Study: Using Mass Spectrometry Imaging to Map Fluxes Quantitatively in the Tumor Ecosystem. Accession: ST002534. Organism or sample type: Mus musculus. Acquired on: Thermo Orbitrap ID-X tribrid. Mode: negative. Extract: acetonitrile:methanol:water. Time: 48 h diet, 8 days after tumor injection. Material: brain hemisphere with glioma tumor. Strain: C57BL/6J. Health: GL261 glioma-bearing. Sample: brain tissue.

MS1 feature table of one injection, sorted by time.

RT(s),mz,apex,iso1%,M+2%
584,133.014,7.5e3,-,-
584,157.949,4.8e3,-,-
584,75.962,4.5e3,-,-
584,117.929,4.3e3,-,-
584,154.947,3.5e3,-,-
584,195.906,3.5e3,-,-
584,144.975,3.0e3,-,-
584,114.933,2.0e3,-,-
584,129.019,1.9e3,-,-
586,96.960,5.2e3,-,-
586,480.032,3.4e3,-,-
586,286.057,3.4e3,-,-
586,304.067,2.7e3,-,-
586,666.859,2.4e3,-,-
586,111.009,1.8e3,-,-
588,92.025,3.5e3,-,-
588,125.900,3.4e3,-,-
588,726.796,3.2e3,-,-
590,92.022,6.6e3,-,-
590,505.057,3.7e3,-,-
590,311.082,3.4e3,-,-
590,179.056,2.2e3,-,-
592,320.062,2.3e4,27,28
592,326.082,1.3e4,-,-
592,327.086,1.2e4,-,-
592,329.092,1.0e4,-,-
592,325.079,1.0e4,-,-
592,323.072,8.2e3,-,-
592,302.052,8.1e3,27,-
592,502.047,5.6e3,-,-
592,308.072,4.6e3,-,-
592,310.079,4.3e3,-,-
592,504.053,4.0e3,-,-
592,306.065,3.9e3,-,-
592,331.099,3.8e3,-,-
592,307.069,3.6e3,-,-
592,96.009,2.3e3,-,-
592,162.982,2.1e3,-,-
592,312.085,2.0e3,-,-
592,105.044,1.9e3,-,-
592,313.089,1.8e3,-,-
594,328.089,1.2e4,-,-
594,496.026,1.0e4,33,26
594,324.076,9.2e3,-,-
594,76.969,7.7e3,-,-
594,330.096,7.5e3,-,-
594,95.980,7.1e3,-,-
594,83.025,5.8e3,-,-
594,501.043,5.2e3,-,-
594,503.050,4.7e3,-,-
594,500.041,4.7e3,-,-
594,309.075,4.0e3,-,-
594,499.037,3.3e3,-,-
594,305.062,3.0e3,-,-
594,506.059,2.5e3,-,-
594,304.058,2.4e3,-,-
594,327.839,2.3e3,-,-
594,110.025,1.9e3,-,-
596,133.014,8.6e3,11,-
596,138.935,7.0e3,-,-
596,130.087,4.7e3,-,-
596,87.003,3.4e3,-,-
596,91.040,2.9e3,-,-
596,74.025,2.8e3,-,-
596,116.072,2.7e3,-,-
596,172.958,2.4e3,-,-
596,452.844,2.2e3,-,-
596,135.045,2.1e3,-,-
596,194.030,2.0e3,-,-
598,96.970,6.0e3,-,-
598,99.020,3.8e3,-,-
598,98.025,3.8e3,-,-
598,99.926,3.8e3,-,-
598,193.026,3.6e3,-,-
598,125.900,3.3e3,-,-
598,560.839,2.6e3,-,-
598,256.947,2.0e3,-,-
600,93.001,3.3e4,-,-
600,88.988,3.9e3,-,-
600,117.929,2.6e3,-,-
600,111.009,1.8e3,-,-
602,94.990,1.0e4,-,-
602,96.960,7.2e3,-,-
602,173.495,5.1e3,-,-
602,91.040,3.2e3,-,-
602,77.970,2.0e3,-,-
603,107.934,4.1e3,-,-
603,99.020,3.8e3,-,-
603,116.035,2.7e3,-,-
603,87.003,2.4e3,-,-
605,105.936,9.6e3,-,-
605,88.040,6.7e3,12,-
605,196.976,3.9e3,-,-
605,125.900,3.5e3,-,-
605,193.026,3.1e3,-,-
605,390.878,2.5e3,-,-
605,117.019,2.2e3,-,-
605,666.856,2.0e3,-,-
605,116.959,1.8e3,-,-
607,93.001,3.2e4,-,-
